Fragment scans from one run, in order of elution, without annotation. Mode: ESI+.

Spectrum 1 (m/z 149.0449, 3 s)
65.039|112
73.047|454
75.027|319
91.058|1000
93.037|429
115.970|319
116.966|101
121.029|252
143.926|88
149.045|401

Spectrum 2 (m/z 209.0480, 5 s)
64.982|171
143.966|198
185.928|217
203.938|1000
209.050|186

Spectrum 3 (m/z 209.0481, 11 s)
88.109|135
185.211|172
185.928|374
203.939|1000

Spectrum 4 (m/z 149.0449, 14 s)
73.047|385
75.026|210
80.945|92
84.081|85
91.058|1000
93.037|478
115.970|301
116.966|183
121.029|339
136.001|146
136.917|88
138.987|158
149.044|477

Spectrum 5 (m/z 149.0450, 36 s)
65.039|107
73.047|341
75.026|220
91.058|1000
93.037|480
121.029|388
149.044|459

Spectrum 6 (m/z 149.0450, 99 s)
50.064|83
65.039|108
73.047|438
75.027|301
91.058|1000
93.037|352
115.970|262
116.967|124
121.028|408
138.986|107
149.045|584

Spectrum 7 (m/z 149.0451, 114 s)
65.039|127
73.047|398
75.027|200
91.058|1000
93.037|389
107.101|92
109.850|86
115.970|310
116.966|112
121.028|307
124.858|90
149.045|497

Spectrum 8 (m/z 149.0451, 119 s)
65.039|109
73.047|404
75.027|287
76.939|91
91.058|1000
93.038|495
111.903|86
115.970|280
121.028|357
121.038|149
125.153|93
129.050|94
138.986|107
149.045|476

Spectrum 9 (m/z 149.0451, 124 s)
73.047|582
75.027|322
91.058|1000
93.037|580
115.970|302
121.029|353
121.064|132
138.986|181
149.045|792

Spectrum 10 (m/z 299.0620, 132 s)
70.066|52
86.097|103
91.057|56
110.072|79
208.975|50
224.273|55
244.096|52
266.998|68
283.030|166
285.026|93
299.061|1000

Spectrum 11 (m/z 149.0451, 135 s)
59.080|86
65.039|127
73.047|450
75.027|229
91.058|1000
92.033|117
93.037|555
115.970|272
119.001|89
121.029|328
138.986|86
149.045|667

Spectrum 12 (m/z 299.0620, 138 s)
91.057|71
112.108|53
160.958|52
186.048|46
268.997|55
283.031|168
285.030|80
299.062|1000

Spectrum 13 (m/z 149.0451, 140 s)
73.047|354
75.027|301
91.058|1000
93.037|611
115.970|257
121.028|332
121.038|128
149.045|611

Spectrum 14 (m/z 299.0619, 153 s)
56.035|46
153.839|54
176.910|51
281.049|60
283.030|198
285.029|110
299.062|1000

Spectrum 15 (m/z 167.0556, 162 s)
107.086|839
121.084|351
167.055|1000

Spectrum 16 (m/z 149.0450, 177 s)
65.039|131
73.047|406
75.026|231
77.873|97
91.058|1000
93.037|516
115.970|211
121.028|295
127.978|92
149.044|459

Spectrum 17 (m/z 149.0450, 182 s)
65.039|145
73.047|482
75.027|165
91.058|1000
93.037|508
115.971|179
121.029|433
149.045|737

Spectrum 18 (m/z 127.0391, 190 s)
53.039|48
55.019|117
71.050|112
81.034|68
86.096|40
99.044|61
109.029|72
109.066|49
116.966|33
127.039|1000

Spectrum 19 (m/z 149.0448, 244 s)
65.039|116
73.047|520
75.027|317
91.058|1000
93.037|549
100.025|105
115.970|167
121.029|462
121.039|144
149.045|498

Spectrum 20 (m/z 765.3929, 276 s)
55.048|58
61.920|56
92.000|57
157.136|66
260.105|61
309.877|55
380.218|143
450.210|413
542.272|937
603.339|81
673.327|282
747.375|92
761.389|66
765.390|1000

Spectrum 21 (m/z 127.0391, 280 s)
53.039|75
55.019|101
67.936|42
71.050|90
81.034|74
86.097|46
99.044|108
107.844|30
109.029|64
118.967|39
127.039|1000

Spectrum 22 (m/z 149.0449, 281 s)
65.039|143
73.047|338
75.027|233
84.950|109
91.058|1000
93.037|431
121.029|622
121.039|158
149.045|440

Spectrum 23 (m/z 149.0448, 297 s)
65.039|204
65.958|102
73.047|442
75.027|283
91.058|1000
93.037|494
121.029|575
121.038|129
127.964|116
149.045|378

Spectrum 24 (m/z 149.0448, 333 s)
65.039|257
73.047|455
75.027|185
91.058|860
93.037|503
119.093|139
121.029|1000
121.038|216
149.045|483

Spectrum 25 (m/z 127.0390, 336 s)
53.039|44
55.019|142
71.050|112
81.034|48
86.097|52
99.044|76
127.039|1000

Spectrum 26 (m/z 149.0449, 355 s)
65.039|265
73.047|294
75.027|191
89.908|108
91.058|705
93.037|336
108.017|105
121.028|1000
121.039|213
149.045|276

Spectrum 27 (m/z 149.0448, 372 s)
73.047|443
91.058|1000
93.037|443
121.028|725
149.044|617

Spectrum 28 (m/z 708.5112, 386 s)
55.028|55
57.071|158
157.163|50
193.793|51
327.078|228
383.140|394
439.202|659
448.205|61
495.266|1000
527.406|55
551.327|549
607.389|232

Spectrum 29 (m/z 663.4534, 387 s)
55.028|52
57.071|273
251.045|47
303.311|55
303.346|79
327.078|366
368.404|44
383.142|568
437.271|49
439.203|697
495.266|1000
551.327|418
607.386|92

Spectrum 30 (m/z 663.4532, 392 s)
55.028|43
57.071|209
327.078|361
383.140|470
439.203|676
495.266|1000
551.330|476
607.392|117

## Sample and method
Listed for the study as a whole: Botrytis cinerea, Bacillus subtilis
Mass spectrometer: Q Exactive HF
Sample: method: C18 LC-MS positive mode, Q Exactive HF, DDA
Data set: Botrytis-Bacillus - Interaction
Keywords: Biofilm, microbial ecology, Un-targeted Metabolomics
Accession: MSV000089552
